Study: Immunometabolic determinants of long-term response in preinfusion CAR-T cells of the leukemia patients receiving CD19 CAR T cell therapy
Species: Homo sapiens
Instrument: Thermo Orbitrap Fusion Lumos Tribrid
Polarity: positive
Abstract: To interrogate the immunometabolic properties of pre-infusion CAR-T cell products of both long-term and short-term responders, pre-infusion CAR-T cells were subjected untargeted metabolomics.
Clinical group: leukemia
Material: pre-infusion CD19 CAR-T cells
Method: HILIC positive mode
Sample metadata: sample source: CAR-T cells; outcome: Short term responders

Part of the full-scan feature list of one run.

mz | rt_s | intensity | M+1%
131.1178 | 485 | 8.5e5 | -
97.0760 | 487 | 4.5e5 | -
124.0523 | 488 | 3.9e5 | 9
338.0508 | 488 | 1.8e5 | -
252.1442 | 489 | 1.9e5 | -
104.1070 | 489 | 1.5e5 | -
110.0712 | 489 | 9.6e4 | -
173.0921 | 489 | 1.3e5 | -
365.0696 | 489 | 1.1e5 | -
83.0603 | 490 | 5.9e5 | -
197.1033 | 490 | 5.2e5 | 9
221.0186 | 490 | 1.6e5 | -
220.0193 | 490 | 1.3e5 | -
131.0531 | 491 | 3.3e5 | -
400.0509 | 491 | 1.6e5 | -
131.1178 | 491 | 1.0e6 | -
448.1432 | 492 | 1.5e5 | -
238.0452 | 493 | 1.8e5 | -
359.0914 | 493 | 2.7e5 | -
216.0631 | 493 | 1.6e5 | -
455.0537 | 493 | 1.4e5 | -
186.9952 | 493 | 1.2e5 | -
166.0532 | 493 | 1.1e5 | -
503.1458 | 493 | 1.1e5 | -
101.0709 | 494 | 4.1e5 | -
169.0583 | 494 | 2.8e5 | -
310.9993 | 494 | 2.0e5 | -
260.0271 | 494 | 1.1e5 | -
148.0734 | 494 | 9.1e4 | -
87.0917 | 495 | 4.1e5 | -
158.1539 | 495 | 1.2e5 | -
106.0498 | 495 | 4.2e5 | -
97.0760 | 496 | 4.3e5 | -
220.0193 | 497 | 1.9e5 | -
120.0808 | 497 | 1.0e5 | -
106.0498 | 497 | 7.7e5 | -
150.0138 | 497 | 4.6e5 | -
269.9727 | 497 | 1.2e5 | -
131.1178 | 498 | 9.8e5 | -
129.1022 | 498 | 3.2e5 | -
83.0603 | 498 | 5.9e5 | -
126.1365 | 498 | 4.7e5 | -
186.9952 | 499 | 8.6e4 | -
185.0782 | 500 | 1.1e5 | -
255.1009 | 500 | 9.4e4 | -
288.2032 | 501 | 8.9e4 | -
405.2093 | 501 | 1.1e5 | -
131.1178 | 502 | 1.0e6 | -
385.1290 | 502 | 1.0e5 | -
83.0603 | 503 | 5.6e5 | -
87.0553 | 503 | 2.2e5 | -
216.0632 | 503 | 1.1e6 | 6
177.0247 | 503 | 3.8e5 | -
332.0954 | 503 | 1.3e5 | -
296.9838 | 503 | 1.1e5 | -
260.0271 | 504 | 6.4e5 | -
195.0030 | 504 | 1.4e5 | -
198.0527 | 504 | 1.3e5 | -
379.9859 | 504 | 8.8e4 | -
176.1030 | 505 | 6.1e5 | 8
159.0764 | 505 | 4.1e5 | -
198.0850 | 505 | 3.1e5 | -
365.1054 | 506 | 6.0e5 | 14
122.0964 | 507 | 7.6e5 | -
83.0603 | 507 | 6.2e5 | -
180.9785 | 507 | 1.2e5 | -
164.9300 | 508 | 4.4e5 | -
87.0916 | 508 | 4.2e5 | -
97.0760 | 509 | 3.8e5 | -
334.9282 | 509 | 9.2e4 | -
214.9692 | 509 | 3.4e5 | -
158.0125 | 509 | 2.6e5 | -
87.0917 | 510 | 4.5e5 | -
122.0812 | 510 | 5.4e5 | -
247.1290 | 510 | 1.1e5 | -
229.2024 | 511 | 1.1e5 | -
427.0442 | 512 | 1.1e5 | -
96.0443 | 512 | 3.0e5 | -
511.9928 | 512 | 2.9e5 | 13
695.1330 | 512 | 2.9e5 | 31
106.0862 | 512 | 1.6e5 | -
426.0477 | 512 | 1.1e5 | -
131.1178 | 513 | 1.0e6 | -
204.0866 | 513 | 1.1e5 | -
739.0962 | 513 | 1.1e5 | -
194.0673 | 513 | 1.0e5 | -
386.0263 | 513 | 9.4e4 | -
333.0865 | 513 | 5.1e5 | 13
717.1144 | 513 | 3.1e5 | 25
266.0885 | 513 | 2.8e5 | -
393.0373 | 513 | 2.0e5 | 16
355.0686 | 513 | 1.7e5 | -
137.0588 | 513 | 1.4e5 | -
372.0568 | 513 | 1.2e5 | -
334.0548 | 513 | 1.1e5 | -
386.0473 | 513 | 1.1e5 | -
364.0654 | 514 | 6.1e5 | -
212.0778 | 514 | 5.0e5 | 10
349.1175 | 514 | 4.9e5 | 14
178.2840 | 514 | 1.3e5 | -
